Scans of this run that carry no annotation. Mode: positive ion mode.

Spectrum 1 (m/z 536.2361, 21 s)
60.012 <36>  77.019 <32>  91.080 <33>  148.004 <186>
280.997 <41>  393.241 <58>  411.251 <357>  500.219 <115>
518.228 <45>  536.236 <1000>

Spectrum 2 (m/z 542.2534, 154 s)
80.949 <222>  82.946 <141>  245.193 <67>  308.765 <84>
542.254 <1000>

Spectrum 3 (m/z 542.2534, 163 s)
74.987 <56>  80.949 <209>  82.945 <76>  332.938 <41>
542.253 <1000>

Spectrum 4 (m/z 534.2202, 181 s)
126.022 <296>  200.152 <51>  208.065 <76>  209.132 <79>
210.137 <83>  213.164 <47>  214.168 <57>  227.144 <67>
227.180 <44>  228.147 <86>  228.184 <59>  320.246 <185>
337.253 <74>  338.256 <433>  463.271 <1000>  481.283 <191>
499.284 <45>  534.218 <84>

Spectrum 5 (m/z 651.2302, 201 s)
148.146 <42>  338.112 <49>  518.222 <74>  536.236 <1000>

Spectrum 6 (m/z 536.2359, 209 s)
80.948 <88>  125.114 <35>  148.004 <273>  411.251 <417>
500.218 <142>  518.230 <50>  536.235 <1000>

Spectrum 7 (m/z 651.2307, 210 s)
65.926 <59>  191.125 <63>  269.109 <60>  310.342 <138>
310.380 <203>  449.222 <67>  453.132 <74>  518.225 <99>
536.236 <1000>  554.245 <69>

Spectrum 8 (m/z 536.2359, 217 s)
80.948 <126>  82.946 <41>  148.004 <241>  393.243 <44>
411.252 <355>  439.886 <44>  500.213 <156>  501.950 <38>
518.229 <58>  536.235 <1000>

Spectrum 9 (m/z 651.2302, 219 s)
50.898 <45>  65.018 <49>  80.949 <106>  295.063 <54>
326.719 <69>  518.225 <87>  535.199 <72>  536.237 <1000>

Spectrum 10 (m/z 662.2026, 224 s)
57.976 <66>  80.949 <114>  81.955 <71>  91.917 <61>
416.685 <91>  450.233 <89>  507.607 <83>  517.603 <84>
542.252 <1000>  551.198 <84>  570.801 <108>  652.155 <85>

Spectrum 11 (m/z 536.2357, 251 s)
80.948 <130>  148.004 <308>  221.779 <39>  228.851 <48>
393.240 <80>  411.252 <476>  500.215 <101>  518.220 <54>
536.234 <1000>

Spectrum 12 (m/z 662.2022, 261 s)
80.949 <108>  104.109 <66>  542.252 <1000>  662.198 <113>

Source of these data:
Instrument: Q Exactive
Run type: blank
Dataset: ApoE KO additional experiments with bile acids
Tags: Fecal, Mice, Bile acids
